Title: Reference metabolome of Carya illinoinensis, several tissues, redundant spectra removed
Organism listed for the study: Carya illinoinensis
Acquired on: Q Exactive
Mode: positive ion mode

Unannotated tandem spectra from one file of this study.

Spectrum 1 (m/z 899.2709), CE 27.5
strong [above 50% of base peak]: [245.051 / 275.061]
medium [15-50%]: [161.030 / 173.030 / 185.029 / 187.045 / 305.071 / 365.093 / 425.114 / 557.148]
weak [below 15%]: [119.019 / 143.019 / 145.035 / 155.019 / 169.035 / 171.051 / 197.029 / 203.040 / 215.040 / 227.040 / 246.053 / 257.051 / 263.061 / 287.061 / 293.071 / 335.082 / 395.062 / 455.124]

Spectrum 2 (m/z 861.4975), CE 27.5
strong [above 50% of base peak]: [775.423 / 861.491]
medium [15-50%]: [465.209]
weak [below 15%]: [61.028 / 67.054 / 69.033 / 73.028 / 79.054 / 81.033 / 81.069 / 85.028 / 91.038 / 91.053 / 93.069 / 95.085 / 97.027 / 105.069 / 119.086 / 184.073 / 243.084 / 333.204 / 525.226 / 535.289 / 551.284 / 695.403 / 763.423 / 776.427 / 843.485]

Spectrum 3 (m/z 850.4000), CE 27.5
strong [above 50% of base peak]: [149.023 / 193.050 / 256.263 / 850.400]
medium [15-50%]: [70.066 / 88.076 / 102.092]
weak [below 15%]: [65.039 / 67.055 / 71.086 / 81.070 / 93.070 / 121.028 / 139.039 / 147.044 / 175.039 / 177.055 / 191.070 / 212.238 / 219.065 / 237.076 / 341.064 / 359.077 / 385.091 / 429.118 / 577.133 / 621.160 / 832.387]

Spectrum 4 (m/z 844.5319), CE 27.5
strong [above 50% of base peak]: [184.073]
medium [15-50%]: [86.097 / 125.000]
weak [below 15%]: [60.082 / 71.074 / 98.985 / 104.107]

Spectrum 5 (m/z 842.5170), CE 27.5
strong [above 50% of base peak]: [184.073]
medium [15-50%]: [86.097 / 125.000]
weak [below 15%]: [60.082 / 71.074 / 98.985 / 104.107 / 185.077 / 824.508]

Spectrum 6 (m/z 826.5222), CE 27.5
strong [above 50% of base peak]: [184.073]
medium [15-50%]: [86.097 / 125.000]
weak [below 15%]: [60.082 / 71.074 / 98.984 / 104.107 / 185.076 / 740.452 / 792.521]

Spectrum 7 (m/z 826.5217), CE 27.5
strong [above 50% of base peak]: [184.073]
medium [15-50%]: [86.097 / 125.000]
weak [below 15%]: [60.082 / 71.074 / 98.985 / 104.107 / 710.439 / 808.511]

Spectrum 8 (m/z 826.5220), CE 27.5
strong [above 50% of base peak]: [184.073]
medium [15-50%]: [86.097 / 125.000]
weak [below 15%]: [60.082 / 71.074 / 98.984 / 104.107 / 808.510]

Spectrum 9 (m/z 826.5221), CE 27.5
strong [above 50% of base peak]: [184.073]
medium [15-50%]: [86.097 / 125.000]
weak [below 15%]: [60.082 / 71.074 / 98.985 / 104.107 / 722.439 / 774.506]

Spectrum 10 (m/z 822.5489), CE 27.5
strong [above 50% of base peak]: [184.073]
medium [15-50%]: [86.097 / 125.000]
weak [below 15%]: [58.066 / 59.074 / 60.082 / 71.074 / 98.985 / 104.107 / 222.089 / 650.440 / 822.549]

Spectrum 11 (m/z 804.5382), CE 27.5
strong [above 50% of base peak]: [184.073]
medium [15-50%]: [86.097 / 125.000]
weak [below 15%]: [58.066 / 59.074 / 60.082 / 71.074 / 98.985 / 104.107 / 222.089 / 804.542]

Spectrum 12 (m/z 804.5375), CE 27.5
strong [above 50% of base peak]: [184.073]
medium [15-50%]: [86.097 / 125.000]
weak [below 15%]: [60.082 / 71.074 / 98.985 / 104.107 / 676.455 / 804.539]

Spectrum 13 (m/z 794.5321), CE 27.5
strong [above 50% of base peak]: [184.073]
medium [15-50%]: [86.097 / 125.000]
weak [below 15%]: [60.082 / 71.074 / 98.985 / 104.107 / 776.522]

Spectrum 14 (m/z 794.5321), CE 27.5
strong [above 50% of base peak]: [184.073]
medium [15-50%]: [86.097 / 125.000]
weak [below 15%]: [60.082 / 71.074 / 98.985 / 104.107 / 794.530]

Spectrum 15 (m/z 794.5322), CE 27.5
strong [above 50% of base peak]: [184.073]
medium [15-50%]: [86.097 / 125.000]
weak [below 15%]: [60.082 / 71.074 / 98.985 / 104.107 / 185.077 / 776.522]

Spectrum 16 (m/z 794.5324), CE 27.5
strong [above 50% of base peak]: [184.073]
medium [15-50%]: [86.097 / 125.000]
weak [below 15%]: [60.082 / 71.074 / 98.985 / 104.107 / 776.521]

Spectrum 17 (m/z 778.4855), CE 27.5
strong [above 50% of base peak]: [184.073]
medium [15-50%]: [86.097 / 125.000]
weak [below 15%]: [60.082 / 71.074 / 98.985 / 104.107 / 149.023 / 710.439]

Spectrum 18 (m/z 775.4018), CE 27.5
strong [above 50% of base peak]: [775.402]
weak [below 15%]: [117.070 / 184.074 / 485.300 / 489.143 / 520.586 / 551.259 / 622.648 / 649.200]

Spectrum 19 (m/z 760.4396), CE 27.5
strong [above 50% of base peak]: [184.073]
medium [15-50%]: [86.097 / 125.000]
weak [below 15%]: [60.082 / 67.055 / 71.074 / 81.071 / 91.055 / 98.985 / 104.107 / 109.102 / 133.101 / 185.077 / 253.143 / 674.366 / 760.437]

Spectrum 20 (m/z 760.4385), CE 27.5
strong [above 50% of base peak]: [184.073]
medium [15-50%]: [86.097 / 125.000]
weak [below 15%]: [60.082 / 71.074 / 98.985 / 104.107 / 185.077 / 674.364 / 726.431]

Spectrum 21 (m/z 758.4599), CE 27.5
strong [above 50% of base peak]: [184.073]
medium [15-50%]: [86.097 / 125.000]
weak [below 15%]: [60.082 / 67.055 / 71.074 / 79.055 / 81.071 / 91.055 / 93.070 / 98.985 / 104.107 / 185.076 / 670.370 / 724.454]

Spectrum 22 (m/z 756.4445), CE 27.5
strong [above 50% of base peak]: [184.073]
medium [15-50%]: [86.097 / 125.000]
weak [below 15%]: [60.082 / 67.055 / 71.074 / 79.055 / 81.070 / 91.055 / 93.070 / 98.985 / 104.107 / 559.363 / 670.370 / 722.439]

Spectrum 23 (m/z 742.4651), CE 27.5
strong [above 50% of base peak]: [184.073]
medium [15-50%]: [86.097 / 125.000]
weak [below 15%]: [60.082 / 71.074 / 98.985 / 104.107 / 185.077 / 724.454]

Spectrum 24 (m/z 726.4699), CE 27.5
strong [above 50% of base peak]: [184.073]
medium [15-50%]: [86.097 / 125.000]
weak [below 15%]: [60.082 / 67.055 / 70.091 / 71.074 / 79.055 / 81.070 / 98.984 / 104.107 / 726.469]

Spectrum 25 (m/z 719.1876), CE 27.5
strong [above 50% of base peak]: [163.039 / 245.051 / 437.093]
medium [15-50%]: [119.019 / 143.019 / 161.029 / 173.030 / 185.030 / 221.030 / 377.071]
weak [below 15%]: [145.035 / 155.019 / 197.030 / 203.040 / 215.040 / 239.040 / 257.051 / 263.062 / 271.045 / 275.062 / 289.055 / 305.074 / 349.076 / 395.082 / 449.093 / 455.104 / 479.104 / 539.125]

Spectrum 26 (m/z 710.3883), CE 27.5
strong [above 50% of base peak]: [184.073]
medium [15-50%]: [86.097 / 125.000]
weak [below 15%]: [60.082 / 67.055 / 71.074 / 79.055 / 81.034 / 81.071 / 91.055 / 93.070 / 95.050 / 98.985 / 104.107 / 105.070 / 116.107 / 119.086 / 214.180 / 267.159 / 285.170 / 459.274 / 477.284 / 660.351]

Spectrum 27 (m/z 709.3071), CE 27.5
strong [above 50% of base peak]: [552.234]
medium [15-50%]: [339.134]
weak [below 15%]: [108.081 / 110.097 / 136.076 / 138.091 / 166.086 / 237.102 / 249.102 / 251.117 / 253.097 / 265.097 / 267.114 / 279.077 / 279.113 / 283.108 / 293.129 / 294.100 / 311.103 / 326.126 / 327.133 / 335.102 / 355.129 / 367.129 / 399.156 / 492.211 / 520.208 / 553.239]

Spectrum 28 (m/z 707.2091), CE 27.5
strong [above 50% of base peak]: [245.051]
medium [15-50%]: [143.019 / 161.030 / 173.030 / 185.030 / 365.093 / 425.114]
weak [below 15%]: [101.009 / 119.019 / 131.019 / 145.035 / 155.019 / 157.035 / 167.019 / 187.045 / 197.030 / 203.040 / 215.040 / 227.040 / 246.053 / 257.050 / 263.061 / 275.061 / 284.066 / 293.071 / 305.072 / 335.081 / 383.105]

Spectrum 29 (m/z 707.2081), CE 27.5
strong [above 50% of base peak]: [245.051]
medium [15-50%]: [143.019 / 161.029 / 173.030 / 185.029 / 203.040 / 263.061 / 365.093 / 425.114]
weak [below 15%]: [101.009 / 119.019 / 131.019 / 137.019 / 145.035 / 155.019 / 157.035 / 167.019 / 187.045 / 197.029 / 215.040 / 227.040 / 246.053 / 257.051 / 275.061 / 284.066 / 293.072 / 305.072 / 335.082]

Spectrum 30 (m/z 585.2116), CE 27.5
strong [above 50% of base peak]: [181.049]
weak [below 15%]: [67.055 / 79.055 / 81.070 / 91.055 / 93.070 / 95.050 / 105.070 / 107.086 / 119.085 / 133.101 / 138.031 / 147.044 / 155.070 / 166.026 / 182.053 / 184.037 / 202.078 / 203.085 / 205.101 / 231.080 / 259.075 / 385.143 / 413.140]

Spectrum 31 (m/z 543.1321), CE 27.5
strong [above 50% of base peak]: [543.133]
weak [below 15%]: [116.986 / 139.008 / 160.014 / 181.018 / 211.028 / 232.035 / 245.052 / 262.045 / 292.054 / 299.928 / 303.808 / 319.218 / 335.714 / 344.057 / 351.112 / 363.066 / 381.079]

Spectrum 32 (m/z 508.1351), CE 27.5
strong [above 50% of base peak]: [346.083]
medium [15-50%]: [303.065 / 331.060]
weak [below 15%]: [67.055 / 79.055 / 93.070 / 301.081 / 302.057 / 304.069 / 315.066 / 316.072 / 317.078 / 318.084 / 332.063 / 345.075 / 347.087]

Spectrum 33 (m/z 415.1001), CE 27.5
strong [above 50% of base peak]: [415.101]
weak [below 15%]: [69.034 / 97.029 / 119.019 / 127.999 / 136.062 / 138.055 / 168.801]

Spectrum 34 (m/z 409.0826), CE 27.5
strong [above 50% of base peak]: [119.019 / 131.019 / 145.035 / 155.019 / 161.030 / 173.030 / 221.051 / 277.034 / 303.014 / 303.092]
medium [15-50%]: [69.034 / 85.029 / 97.029 / 98.976 / 133.035 / 143.019 / 157.035 / 171.050 / 187.045 / 203.040 / 211.045 / 223.048 / 237.028 / 245.050 / 259.025 / 261.083 / 279.093 / 307.054]

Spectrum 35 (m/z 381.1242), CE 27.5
strong [above 50% of base peak]: [321.106]
medium [15-50%]: [98.976 / 219.072 / 231.071 / 237.028 / 339.094]
weak [below 15%]: [56.966 / 85.029 / 116.986 / 119.019 / 128.986 / 131.002 / 133.035 / 158.996 / 159.033 / 159.050 / 171.050 / 177.007 / 177.043 / 177.061 / 195.054 / 201.043 / 219.017 / 219.053 / 221.050 / 245.051 / 255.073 / 295.070]

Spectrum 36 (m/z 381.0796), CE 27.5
strong [above 50% of base peak]: [381.079]
weak [below 15%]: [90.000 / 145.036 / 275.062 / 310.702]

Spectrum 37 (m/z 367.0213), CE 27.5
strong [above 50% of base peak]: [261.030]
medium [15-50%]: [177.009 / 219.020]
weak [below 15%]: [119.019 / 137.030 / 178.010 / 217.041 / 220.021 / 225.008 / 243.020 / 259.000 / 260.002 / 262.032 / 278.011 / 284.001 / 284.047 / 301.010 / 302.012 / 303.009 / 343.021 / 344.022]

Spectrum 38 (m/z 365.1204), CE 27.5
strong [above 50% of base peak]: [365.121]
weak [below 15%]: [70.066 / 81.034 / 85.029 / 97.029 / 98.976 / 130.065 / 134.997 / 145.065 / 185.043 / 203.053 / 347.122]

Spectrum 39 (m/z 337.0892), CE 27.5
strong [above 50% of base peak]: [337.084]
weak [below 15%]: [71.915 / 157.104 / 179.844 / 331.897]

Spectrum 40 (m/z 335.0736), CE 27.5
strong [above 50% of base peak]: [335.072]
weak [below 15%]: [57.998 / 119.019 / 143.019 / 161.029 / 173.029 / 174.839 / 203.861 / 293.109]

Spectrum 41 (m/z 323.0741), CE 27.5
strong [above 50% of base peak]: [323.074]
medium [15-50%]: [69.264 / 69.268]
weak [below 15%]: [57.412 / 58.818 / 63.614 / 63.711 / 69.910 / 98.215 / 129.647 / 225.542 / 253.357 / 273.089]

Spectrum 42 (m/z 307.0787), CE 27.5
strong [above 50% of base peak]: [119.019 / 265.078]
medium [15-50%]: [55.947 / 65.912 / 84.894]

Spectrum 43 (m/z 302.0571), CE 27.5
strong [above 50% of base peak]: [261.030]
medium [15-50%]: [219.020]
weak [below 15%]: [98.976 / 116.986 / 119.019 / 134.997 / 137.029 / 177.009 / 178.010 / 179.007 / 217.040 / 218.036 / 220.020 / 221.018 / 222.020 / 225.009 / 242.036 / 243.019 / 260.026 / 260.050 / 262.032 / 278.037 / 279.006 / 284.000 / 284.047 / 302.057]

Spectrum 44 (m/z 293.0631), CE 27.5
strong [above 50% of base peak]: [161.030 / 293.062]
medium [15-50%]: [119.019 / 143.019 / 173.029 / 203.040]
weak [below 15%]: [101.009 / 117.100 / 119.011 / 131.019 / 155.018 / 161.994 / 185.030 / 191.040 / 233.050 / 239.210 / 263.061]

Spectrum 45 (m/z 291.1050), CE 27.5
strong [above 50% of base peak]: [291.105]
weak [below 15%]: [56.966 / 69.034 / 70.066 / 85.029 / 97.029 / 98.976 / 103.007 / 119.019 / 121.017 / 123.044 / 127.039 / 129.053 / 133.035 / 139.039 / 143.001 / 145.034 / 147.051 / 155.019 / 161.012 / 161.029 / 163.028 / 173.029 / 189.007 / 189.024 / 189.061 / 201.061 / 249.029]

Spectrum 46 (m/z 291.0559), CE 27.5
strong [above 50% of base peak]: [56.966 / 98.976 / 143.002 / 161.011 / 189.007]
medium [15-50%]: [116.986 / 119.019 / 124.991 / 133.035 / 134.997 / 170.996 / 185.012 / 203.021 / 213.007 / 219.035 / 231.017 / 249.028 / 267.038 / 285.049]
weak [below 15%]: [101.009 / 145.034 / 161.028 / 169.017 / 187.026 / 191.040 / 201.023 / 203.039 / 273.027]

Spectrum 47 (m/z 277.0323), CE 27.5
strong [above 50% of base peak]: [119.019 / 161.030 / 277.034]
medium [15-50%]: [56.966 / 98.976 / 101.009 / 116.986 / 131.019 / 143.019 / 145.035 / 155.019 / 157.035 / 173.029 / 176.082 / 185.030 / 231.030 / 237.028 / 245.051 / 259.024]
weak [below 15%]: [69.889 / 97.029 / 110.976 / 128.986 / 175.045 / 197.030 / 203.039 / 219.018 / 232.072]

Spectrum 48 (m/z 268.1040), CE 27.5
strong [above 50% of base peak]: [136.062]
weak [below 15%]: [268.104]

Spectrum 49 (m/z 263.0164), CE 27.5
strong [above 50% of base peak]: [119.019 / 161.030]
medium [15-50%]: [101.009 / 131.019 / 143.019 / 173.029 / 191.040 / 203.040 / 263.016]
weak [below 15%]: [83.872 / 87.096 / 155.019 / 185.030]

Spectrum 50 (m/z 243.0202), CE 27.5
strong [above 50% of base peak]: [177.010 / 219.020]
medium [15-50%]: [119.019 / 243.020]
weak [below 15%]: [56.966 / 69.883 / 69.887 / 98.976 / 101.009 / 116.986 / 131.019 / 134.998 / 137.030 / 145.034 / 157.035 / 158.999 / 178.011 / 182.999 / 195.020 / 200.025 / 201.010 / 214.956 / 217.041 / 220.022 / 221.019 / 225.008 / 232.966 / 237.972]

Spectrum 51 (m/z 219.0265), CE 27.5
strong [above 50% of base peak]: [94.065 / 116.986 / 203.143]
medium [15-50%]: [98.976 / 105.009 / 107.050 / 165.017 / 219.026]

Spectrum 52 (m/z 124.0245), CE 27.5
strong [above 50% of base peak]: [119.019]
medium [15-50%]: [101.009]
weak [below 15%]: [82.998 / 100.025 / 102.009 / 102.022 / 120.020]

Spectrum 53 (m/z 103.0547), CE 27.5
strong [above 50% of base peak]: [103.055]
medium [15-50%]: [53.039 / 58.066 / 59.061 / 62.061 / 86.061 / 95.050]
weak [below 15%]: [51.024 / 55.019 / 56.050 / 56.966 / 57.034 / 57.046 / 57.054 / 58.030 / 60.045 / 60.082 / 60.959 / 68.050 / 72.045 / 73.077 / 74.061 / 75.056 / 77.039 / 81.034 / 85.029 / 85.077 / 86.097]

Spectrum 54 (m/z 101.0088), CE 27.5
strong [above 50% of base peak]: [59.061]
medium [15-50%]: [56.050 / 60.045 / 83.015 / 101.009]
weak [below 15%]: [56.965 / 57.046 / 58.962 / 58.998 / 59.999 / 60.958 / 63.013 / 68.026 / 71.098 / 72.081 / 74.061 / 79.019 / 82.014 / 83.061 / 84.012 / 84.045 / 92.925]
